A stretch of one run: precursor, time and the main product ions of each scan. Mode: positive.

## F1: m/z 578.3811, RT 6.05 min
578.377[100]
533.362[5]
532.371[15]
432.254[4]
431.248[7]
395.249[5]
268.152[5]
250.140[8]
210.149[6]
196.092[9]
168.099[10]
142.059[5]
141.054[6]
100.111[8]

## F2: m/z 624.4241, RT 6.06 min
621.360[25]
493.311[7]
451.276[8]
366.154[7]
365.155[10]
325.185[11]
324.181[100]
310.161[18]
296.187[10]
225.170[8]
211.156[14]
210.149[62]
169.088[14]
156.136[8]

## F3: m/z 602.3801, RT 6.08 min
602.377[100]
564.294[7]
551.400[6]
525.327[6]
510.810[6]
457.775[7]
444.707[6]
371.227[6]
363.195[7]
347.684[7]
331.185[6]
262.139[18]
210.148[9]
196.142[6]

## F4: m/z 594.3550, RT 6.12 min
594.351[16]
592.379[6]
591.267[7]
537.325[6]
271.218[6]
270.927[6]
238.141[7]
231.234[7]
211.151[6]
210.148[100]
197.134[9]
196.134[21]
171.906[6]
100.115[9]

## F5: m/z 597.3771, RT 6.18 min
595.373[8]
594.356[9]
425.233[4]
423.292[5]
403.254[8]
317.365[5]
297.147[4]
258.157[4]
211.153[22]
210.150[100]
196.134[5]
180.136[4]
151.112[6]
131.054[5]

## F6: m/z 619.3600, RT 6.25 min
619.357[100]
617.333[3]
492.253[5]
367.168[4]
366.158[7]
365.157[34]
265.099[4]
232.133[3]
225.109[3]
223.057[2]
211.151[3]
210.149[22]
182.153[4]
100.112[2]

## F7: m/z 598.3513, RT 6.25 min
598.348[32]
596.391[11]
595.382[10]
404.265[5]
403.258[17]
355.063[5]
348.177[6]
258.146[6]
230.153[10]
211.150[8]
210.148[100]
196.135[5]
185.128[5]
153.019[6]

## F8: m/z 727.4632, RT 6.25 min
727.459[100]
725.663[14]
725.267[8]
705.329[8]
688.989[8]
663.756[8]
650.410[11]
647.738[8]
640.373[8]
590.360[9]
541.735[9]
355.270[8]
271.143[8]
245.156[9]

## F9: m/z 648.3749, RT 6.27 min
648.375[100]
646.402[34]
645.890[11]
578.378[20]
545.778[16]
523.765[11]
336.238[11]
335.148[11]
310.165[11]
266.116[17]
241.068[14]
237.085[10]
210.149[20]
158.965[10]

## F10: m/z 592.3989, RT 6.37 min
590.431[8]
573.405[11]
509.273[16]
383.258[9]
324.203[8]
323.195[42]
210.181[12]
210.148[100]
196.096[11]
182.154[12]
182.086[11]
168.125[8]
166.100[8]
96.044[14]

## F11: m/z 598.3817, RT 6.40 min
596.386[57]
595.451[5]
595.382[100]
475.289[5]
424.233[7]
362.191[14]
348.174[28]
262.139[14]
248.121[8]
211.151[6]
210.149[83]
166.083[6]
155.067[7]
100.112[5]

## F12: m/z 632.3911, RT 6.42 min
632.388[100]
630.372[83]
383.169[3]
378.243[4]
378.189[8]
377.240[4]
366.156[7]
268.152[6]
260.127[5]
250.141[4]
239.054[9]
225.072[5]
210.148[12]
168.100[5]

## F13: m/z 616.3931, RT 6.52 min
616.389[31]
492.256[27]
377.262[12]
366.158[20]
365.157[95]
362.194[24]
265.105[14]
262.142[21]
232.131[11]
223.056[17]
211.149[13]
210.150[100]
165.092[11]
155.070[13]

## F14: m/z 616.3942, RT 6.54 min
616.395[39]
492.258[6]
366.164[11]
365.156[100]
362.193[29]
262.143[13]
250.144[8]
233.133[6]
232.131[6]
225.104[6]
223.058[8]
211.151[22]
210.149[50]
182.155[12]

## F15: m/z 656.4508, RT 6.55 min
610.388[10]
547.025[11]
330.201[7]
329.188[7]
328.177[28]
266.955[9]
211.154[26]
210.148[100]
197.118[8]
183.119[7]
158.976[7]
122.101[9]
120.041[7]
100.112[15]

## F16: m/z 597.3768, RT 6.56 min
597.385[5]
595.383[39]
459.293[4]
362.200[13]
222.903[4]
211.153[8]
210.149[100]
196.131[5]
180.107[4]
167.040[5]
157.174[4]
151.107[5]
100.113[4]
67.027[4]

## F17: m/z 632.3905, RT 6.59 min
632.387[100]
630.373[21]
505.285[6]
380.202[2]
379.194[3]
378.188[17]
366.155[3]
360.173[3]
304.115[2]
278.133[5]
239.049[4]
228.158[5]
223.056[4]
210.149[12]

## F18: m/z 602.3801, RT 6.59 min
602.379[100]
476.283[5]
365.154[6]
363.198[7]
362.194[37]
360.436[5]
351.141[6]
350.205[5]
262.140[23]
254.157[5]
211.148[6]
210.151[6]
196.135[5]
100.112[5]

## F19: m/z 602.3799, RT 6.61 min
602.376[100]
475.282[5]
446.652[3]
402.914[3]
363.196[10]
362.193[31]
348.180[4]
316.182[3]
262.137[15]
250.130[3]
211.153[4]
210.148[9]
206.155[3]
169.104[3]

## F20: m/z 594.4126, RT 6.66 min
594.404[5]
585.129[5]
424.254[5]
422.245[7]
416.815[4]
340.852[5]
240.166[4]
211.151[14]
210.148[100]
186.109[6]
146.117[4]
100.107[4]
98.060[5]
72.963[4]

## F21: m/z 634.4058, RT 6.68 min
634.402[100]
632.387[33]
631.365[14]
475.273[10]
394.217[16]
380.204[7]
379.186[7]
378.189[14]
362.193[10]
348.180[9]
262.141[8]
239.087[9]
223.055[7]
210.148[13]

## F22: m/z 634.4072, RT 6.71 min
634.402[100]
632.387[37]
475.277[6]
380.207[10]
378.188[5]
362.190[6]
350.157[5]
334.160[8]
263.138[4]
248.125[5]
239.090[5]
226.952[4]
210.147[9]
156.137[5]

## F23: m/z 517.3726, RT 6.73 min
517.371[100]
515.350[6]
428.526[7]
416.702[7]
410.219[9]
401.276[8]
385.180[7]
363.260[7]
362.149[8]
210.150[7]
165.132[9]
161.128[7]
156.142[6]
135.054[7]

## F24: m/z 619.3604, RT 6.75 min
619.358[100]
617.398[21]
616.395[41]
492.257[4]
366.162[5]
365.157[34]
363.196[4]
362.195[14]
265.109[3]
262.140[8]
232.131[3]
211.151[6]
210.150[20]
156.142[4]

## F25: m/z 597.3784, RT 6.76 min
595.380[6]
595.131[6]
559.167[4]
389.155[5]
388.153[8]
362.191[4]
262.141[5]
250.049[4]
240.165[4]
234.054[4]
211.153[13]
210.148[100]
196.133[11]
167.084[4]

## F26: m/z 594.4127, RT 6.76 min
389.158[6]
388.156[10]
386.280[4]
385.272[4]
360.882[4]
212.151[6]
211.153[12]
210.149[100]
196.132[7]
194.164[5]
166.157[4]
166.108[5]
166.083[5]
146.122[4]

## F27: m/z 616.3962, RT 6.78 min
616.392[100]
505.295[4]
492.260[6]
489.291[11]
366.158[6]
365.158[38]
363.196[14]
362.193[57]
265.105[4]
263.148[6]
262.143[30]
232.130[8]
210.150[32]
183.060[4]

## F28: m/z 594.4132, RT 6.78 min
592.399[3]
558.216[3]
388.155[11]
385.268[4]
362.130[3]
284.152[3]
211.152[18]
210.149[100]
196.133[4]
169.058[3]
166.089[8]
146.120[3]
120.019[2]
97.062[2]

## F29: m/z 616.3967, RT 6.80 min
616.393[100]
502.331[1]
492.254[1]
490.293[1]
489.293[3]
365.156[9]
363.196[4]
362.193[19]
262.141[12]
250.142[1]
211.152[1]
210.148[7]
183.061[1]
182.153[1]

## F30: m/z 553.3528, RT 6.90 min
553.347[100]
551.357[11]
548.296[8]
535.287[8]
506.312[8]
467.304[27]
466.304[27]
465.298[85]
452.273[15]
451.275[14]
423.278[9]
365.220[10]
363.270[16]
200.167[9]

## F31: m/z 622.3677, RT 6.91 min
620.359[57]
619.357[100]
493.259[5]
492.257[5]
367.166[4]
366.161[16]
365.157[49]
350.156[4]
265.103[4]
232.129[4]
225.109[3]
223.055[2]
211.152[4]
210.149[18]

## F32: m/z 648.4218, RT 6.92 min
648.419[100]
646.347[4]
616.391[4]
521.314[6]
490.290[5]
395.221[6]
394.217[28]
366.190[4]
363.196[4]
362.192[17]
263.149[4]
262.138[28]
253.099[7]
210.150[8]

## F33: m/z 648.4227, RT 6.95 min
648.418[100]
521.314[6]
489.295[3]
408.234[3]
395.221[3]
394.221[9]
362.193[17]
348.178[3]
262.140[14]
253.097[3]
248.126[3]
238.102[3]
232.130[2]
210.148[6]

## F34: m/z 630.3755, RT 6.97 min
630.373[100]
506.272[3]
503.273[2]
493.256[3]
376.171[3]
366.151[6]
265.116[3]
240.053[3]
239.053[5]
237.111[2]
223.055[2]
211.152[6]
210.148[30]
139.003[2]

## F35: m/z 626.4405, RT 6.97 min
624.398[5]
580.392[6]
493.255[9]
406.250[9]
385.268[8]
376.169[9]
366.154[17]
320.123[9]
239.054[15]
224.168[8]
211.152[14]
210.148[100]
196.134[7]
152.034[6]

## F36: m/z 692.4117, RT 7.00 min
692.409[100]
689.401[10]
652.384[10]
647.413[13]
646.398[15]
510.281[14]
411.217[10]
383.183[14]
382.182[26]
366.172[12]
255.083[50]
211.160[11]
182.163[11]
155.033[14]

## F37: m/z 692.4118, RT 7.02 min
692.408[100]
646.401[6]
509.279[12]
508.872[5]
395.224[7]
383.191[9]
382.187[17]
256.088[6]
255.082[26]
232.126[14]
225.065[7]
211.152[8]
210.145[8]
150.877[6]

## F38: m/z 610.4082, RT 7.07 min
596.912[7]
580.805[7]
487.283[7]
460.748[8]
426.757[9]
362.194[17]
311.159[7]
212.157[7]
211.151[31]
210.150[100]
197.112[7]
184.042[7]
159.033[7]
100.111[14]

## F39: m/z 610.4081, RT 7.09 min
499.844[5]
463.276[3]
361.176[3]
360.172[4]
355.273[3]
310.161[4]
238.119[3]
211.154[17]
210.149[100]
179.837[3]
167.092[3]
166.086[12]
154.097[3]
100.113[3]

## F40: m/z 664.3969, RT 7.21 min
664.394[100]
662.436[15]
567.210[8]
553.355[8]
527.410[8]
505.273[12]
453.238[8]
416.328[8]
378.161[15]
368.124[8]
270.000[10]
256.150[8]
210.148[8]
158.963[9]

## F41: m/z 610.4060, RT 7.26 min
360.177[14]
341.201[8]
312.178[14]
301.245[12]
262.140[7]
260.113[11]
238.115[6]
224.166[6]
211.154[17]
210.148[100]
194.161[6]
156.138[7]
139.064[7]
120.043[6]

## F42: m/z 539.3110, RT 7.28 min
539.309[100]
537.344[4]
523.287[5]
497.357[5]
404.268[5]
403.258[5]
335.720[4]
313.163[4]
297.103[4]
230.155[6]
187.151[4]
146.115[4]
131.053[7]
100.117[4]

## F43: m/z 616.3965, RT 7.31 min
616.393[100]
614.382[4]
490.297[2]
489.290[2]
481.244[1]
376.172[2]
363.196[7]
362.193[23]
354.147[4]
308.148[1]
262.141[12]
210.147[4]
197.132[1]
194.152[1]

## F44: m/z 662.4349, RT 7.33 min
662.434[100]
660.428[16]
618.390[12]
520.330[10]
489.298[13]
409.242[26]
408.234[54]
363.198[11]
362.191[20]
355.904[11]
268.152[11]
262.140[40]
210.156[11]
158.963[11]

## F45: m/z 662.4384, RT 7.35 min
662.434[100]
616.394[3]
535.329[3]
489.292[2]
409.240[4]
408.233[13]
380.204[3]
363.196[2]
362.194[8]
263.145[3]
262.140[11]
253.103[4]
232.130[2]
210.149[5]

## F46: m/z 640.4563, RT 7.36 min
596.012[4]
595.425[4]
594.412[11]
528.837[4]
468.323[4]
467.310[4]
340.212[15]
240.170[3]
226.953[4]
211.152[21]
210.148[100]
195.126[4]
166.085[4]
156.139[7]

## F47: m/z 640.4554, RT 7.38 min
640.452[2]
595.413[7]
594.408[11]
467.310[2]
385.270[7]
340.210[8]
211.151[13]
210.149[100]
156.137[3]
100.114[2]

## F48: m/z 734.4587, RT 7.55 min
734.455[67]
634.390[7]
633.388[46]
632.387[100]
506.292[6]
505.293[8]
378.190[10]
363.185[7]
278.136[8]
268.156[5]
260.125[7]
236.090[6]
210.146[9]
200.159[5]

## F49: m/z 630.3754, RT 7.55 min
630.371[100]
493.243[6]
377.170[7]
376.204[11]
376.171[16]
368.165[7]
366.153[13]
276.121[7]
239.053[8]
232.130[8]
223.056[6]
211.153[8]
210.148[33]
158.970[10]

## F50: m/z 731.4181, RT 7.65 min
731.407[11]
664.434[16]
663.444[47]
662.438[100]
634.405[11]
633.508[10]
633.392[21]
632.546[10]
632.386[42]
409.238[11]
408.236[14]
373.894[11]
363.204[10]
136.046[10]

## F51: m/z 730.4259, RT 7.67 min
664.457[13]
664.404[11]
663.436[34]
662.436[100]
632.384[26]
535.344[11]
408.234[17]
378.213[11]
378.183[15]
363.185[14]
362.193[16]
309.193[13]
262.143[11]
210.150[25]

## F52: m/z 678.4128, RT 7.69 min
678.408[100]
632.386[9]
548.315[6]
542.227[7]
453.188[6]
424.212[7]
396.196[7]
396.168[7]
378.168[8]
361.673[6]
324.155[15]
278.112[11]
262.112[7]
150.968[6]

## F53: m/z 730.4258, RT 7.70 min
664.439[11]
663.438[38]
662.434[100]
632.386[6]
616.398[5]
409.244[5]
408.235[14]
382.213[5]
362.191[24]
309.182[6]
308.187[6]
262.139[11]
226.088[5]
210.150[8]

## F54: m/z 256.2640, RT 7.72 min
256.264[100]
244.054[2]
220.216[3]
213.922[3]
195.922[3]
186.183[2]
185.012[2]
180.101[3]
158.151[3]
152.931[3]
139.005[2]
130.083[3]
116.102[2]
99.042[2]

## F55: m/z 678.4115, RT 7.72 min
678.409[100]
676.426[8]
551.299[10]
514.780[6]
506.261[7]
505.276[7]
489.230[6]
438.109[6]
396.178[7]
395.253[6]
378.167[13]
278.113[8]
226.947[11]
210.148[6]

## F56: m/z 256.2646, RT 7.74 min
256.262[100]
254.067[4]
197.979[4]
181.126[4]
161.136[4]
114.091[4]
91.946[4]

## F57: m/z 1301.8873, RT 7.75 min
1237.692[5]
1193.904[4]
1078.241[4]
719.335[5]
716.844[4]
664.441[16]
663.803[5]
663.440[56]
662.890[4]
662.578[4]
662.432[100]
660.504[4]
646.508[5]
210.155[4]

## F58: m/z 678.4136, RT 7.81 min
678.409[100]
676.453[26]
632.360[6]
549.336[5]
396.177[4]
378.171[4]
362.191[7]
310.159[4]
298.205[4]
265.121[4]
250.117[4]
211.155[4]
200.956[4]
197.118[4]

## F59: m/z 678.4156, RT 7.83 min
678.416[100]
676.448[32]
675.414[8]
632.384[10]
423.267[10]
422.246[11]
378.165[11]
363.196[6]
278.109[6]
226.950[11]
210.147[11]
197.041[9]
182.157[7]
158.965[9]

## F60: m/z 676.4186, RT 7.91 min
676.415[100]
519.338[5]
493.290[17]
424.236[5]
423.290[5]
405.268[7]
384.288[7]
362.930[5]
330.884[5]
262.138[7]
226.953[6]
210.149[8]
182.154[6]
100.115[5]

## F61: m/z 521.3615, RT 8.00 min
521.357[100]
519.341[8]
498.482[6]
492.886[7]
490.498[6]
489.811[6]
418.421[7]
359.113[6]
342.021[6]
300.891[7]
286.269[6]
283.062[7]
253.870[8]
232.106[7]

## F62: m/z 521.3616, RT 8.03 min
521.359[100]
519.768[3]
519.038[3]
518.802[4]
500.471[4]
495.244[3]
480.487[4]
409.134[3]
401.314[3]
401.266[4]
369.167[3]
365.067[4]
333.682[3]
307.113[4]

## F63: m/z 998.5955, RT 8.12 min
998.591[79]
862.742[7]
720.349[8]
634.386[10]
633.390[48]
632.386[100]
395.251[7]
323.200[7]
295.171[6]
294.962[6]
278.134[8]
226.952[10]
210.149[8]
182.116[6]

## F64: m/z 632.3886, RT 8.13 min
632.385[100]
630.359[19]
607.249[18]
362.922[12]
352.172[16]
351.157[12]
350.153[29]
273.215[14]
225.074[23]
223.061[30]
210.149[30]
156.139[16]
122.092[13]
100.113[11]

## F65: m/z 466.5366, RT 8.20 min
466.534[100]
429.891[7]
375.866[6]
364.319[9]
354.914[6]
354.269[13]
324.678[7]
251.198[8]
232.130[7]
186.077[7]
177.112[6]
157.141[7]
127.068[6]
93.072[6]

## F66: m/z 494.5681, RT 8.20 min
492.414[48]
491.302[47]
425.868[47]
381.292[56]
316.997[47]
288.921[81]
271.327[56]
270.171[51]
226.956[100]
177.024[47]

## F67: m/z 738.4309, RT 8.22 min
738.429[100]
735.500[9]
734.954[8]
734.490[8]
660.772[8]
617.385[10]
616.389[22]
489.293[11]
456.202[10]
363.192[11]
362.197[23]
262.140[12]
226.954[10]
211.068[8]

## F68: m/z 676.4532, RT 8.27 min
676.447[100]
645.273[12]
601.243[10]
422.246[15]
394.218[15]
376.207[14]
362.189[12]
276.153[15]
262.143[24]
252.142[11]
232.133[10]
224.159[12]
210.155[14]
183.062[9]

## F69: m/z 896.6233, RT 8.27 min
598.386[18]
597.385[49]
596.376[100]
326.159[16]
310.168[12]
301.244[20]
217.078[11]
211.156[14]
199.057[14]
198.146[13]
196.132[27]
171.067[17]
168.139[16]
100.109[18]

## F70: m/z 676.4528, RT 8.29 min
676.449[100]
643.429[9]
632.397[10]
600.222[10]
527.173[8]
525.985[9]
523.132[9]
423.268[11]
395.233[11]
376.212[16]
362.191[11]
267.136[10]
262.142[28]
226.954[9]

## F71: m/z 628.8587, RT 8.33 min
532.396[19]
477.255[33]
424.888[19]
351.158[24]
350.157[100]
319.233[19]
284.686[24]
224.060[18]
223.056[69]
211.156[19]
210.151[70]
205.154[17]
160.969[28]
155.070[36]

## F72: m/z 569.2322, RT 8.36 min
569.230[100]
559.191[5]
530.526[8]
456.303[5]
431.924[5]
431.862[5]
388.850[6]
368.885[7]
362.908[5]
331.210[6]
294.942[9]
235.127[6]
226.951[17]
158.967[14]

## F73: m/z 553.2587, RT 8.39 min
553.258[100]
542.723[4]
537.520[3]
521.795[3]
509.372[3]
438.014[3]
420.181[5]
419.180[4]
414.864[3]
409.389[3]
405.656[3]
391.228[3]
366.660[3]
276.929[3]

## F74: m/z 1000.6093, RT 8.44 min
1000.605[34]
998.589[18]
634.390[14]
633.389[23]
632.456[7]
632.389[100]
610.430[5]
505.289[6]
467.532[8]
466.532[7]
378.181[5]
260.125[9]
250.141[9]
226.944[6]

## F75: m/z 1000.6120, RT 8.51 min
1000.604[35]
998.596[9]
634.399[10]
633.394[33]
632.388[100]
603.333[3]
505.286[5]
466.534[4]
395.253[5]
378.184[6]
268.152[6]
260.126[5]
226.945[5]
210.151[4]

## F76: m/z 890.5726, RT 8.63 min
890.571[63]
888.555[11]
731.861[7]
633.394[30]
632.386[100]
614.374[9]
550.378[6]
419.286[6]
379.197[6]
378.187[12]
377.231[8]
279.136[8]
260.121[12]
210.151[14]

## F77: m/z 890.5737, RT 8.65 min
890.570[65]
816.509[5]
635.406[4]
634.393[8]
633.387[39]
632.388[100]
395.253[4]
379.191[5]
378.190[5]
363.192[4]
260.121[5]
234.143[4]
226.950[4]
210.149[4]

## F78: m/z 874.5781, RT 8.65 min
874.573[48]
872.566[14]
648.380[7]
634.391[15]
633.391[31]
632.387[100]
618.380[10]
395.249[12]
378.190[10]
363.205[10]
278.135[12]
268.147[11]
260.122[10]
171.083[8]

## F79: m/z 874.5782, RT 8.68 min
874.579[78]
634.398[10]
633.392[32]
632.389[100]
619.371[5]
618.367[5]
505.293[6]
396.255[4]
395.252[8]
379.193[4]
378.188[4]
278.135[9]
228.171[4]
226.951[6]

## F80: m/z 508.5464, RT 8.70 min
508.546[100]
483.026[8]
454.859[9]
441.185[8]
378.050[8]
372.698[8]
366.866[8]
336.184[8]
324.698[9]
324.669[8]
288.927[8]
243.939[10]
173.090[8]
155.172[8]

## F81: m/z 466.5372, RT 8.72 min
466.535[100]
431.196[3]
365.342[3]
346.821[3]
335.163[3]
329.839[3]
326.871[3]
273.123[3]
226.947[5]
210.153[3]
152.068[3]
133.088[3]
128.962[3]
112.041[3]

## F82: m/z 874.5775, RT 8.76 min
872.568[18]
814.336[8]
634.397[22]
633.390[56]
632.387[100]
505.297[8]
437.293[9]
395.259[15]
378.182[12]
226.951[10]
211.155[16]
210.152[16]
168.105[12]
158.961[12]

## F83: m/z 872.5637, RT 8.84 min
872.567[37]
660.453[9]
634.394[14]
633.390[46]
632.385[100]
610.411[9]
569.360[9]
401.262[17]
395.262[11]
378.190[8]
250.138[12]
226.951[15]
211.153[13]
210.149[43]

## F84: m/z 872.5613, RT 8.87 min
872.563[27]
869.599[9]
660.450[12]
634.404[10]
633.390[25]
632.385[100]
618.389[11]
487.270[9]
402.268[14]
401.269[10]
254.135[11]
226.952[13]
211.153[13]
210.149[76]

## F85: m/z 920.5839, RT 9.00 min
920.584[100]
917.570[58]
812.274[50]
662.906[44]
635.939[45]
635.373[67]
634.370[90]
633.384[80]
632.391[50]
430.912[45]
333.249[65]
226.953[57]
196.099[44]
195.016[48]

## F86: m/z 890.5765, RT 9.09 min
890.574[26]
888.589[16]
634.376[15]
633.383[18]
632.388[100]
620.386[13]
619.371[26]
618.370[29]
604.358[25]
505.300[12]
381.293[14]
253.142[11]
226.952[12]
210.147[16]

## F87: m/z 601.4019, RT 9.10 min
483.270[21]
473.311[5]
451.783[5]
451.278[16]
387.728[5]
379.917[5]
378.711[5]
302.256[7]
301.249[16]
226.949[7]
211.153[17]
210.149[100]
157.146[9]
156.138[42]

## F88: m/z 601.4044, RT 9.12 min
495.284[6]
484.272[8]
483.269[10]
464.841[7]
451.780[12]
346.704[7]
301.278[7]
301.245[15]
251.144[7]
211.151[19]
210.147[100]
183.162[6]
157.139[12]
156.138[26]

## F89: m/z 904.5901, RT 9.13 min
904.587[62]
634.366[4]
633.393[11]
632.387[19]
621.378[3]
620.378[12]
619.373[37]
618.373[100]
491.274[5]
395.253[3]
378.187[5]
260.126[3]
250.140[6]
226.952[4]

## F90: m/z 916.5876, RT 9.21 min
916.587[63]
634.390[14]
633.391[29]
632.389[100]
620.386[12]
509.256[11]
505.298[11]
396.248[14]
378.189[14]
250.142[11]
234.146[14]
233.145[11]
226.949[20]
210.148[31]

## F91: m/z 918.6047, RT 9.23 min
918.602[88]
916.583[25]
790.005[9]
648.377[9]
634.393[16]
633.394[25]
632.386[100]
419.288[10]
395.255[12]
378.184[8]
363.195[8]
260.129[8]
226.951[11]
168.101[8]

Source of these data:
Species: Cyanobacteria
MS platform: maXis
Preparation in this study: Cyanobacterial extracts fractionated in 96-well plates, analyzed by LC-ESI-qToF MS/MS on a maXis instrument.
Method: LC-ESI-qToF MS/MS, maXis
Data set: Cyanobacteria
MassIVE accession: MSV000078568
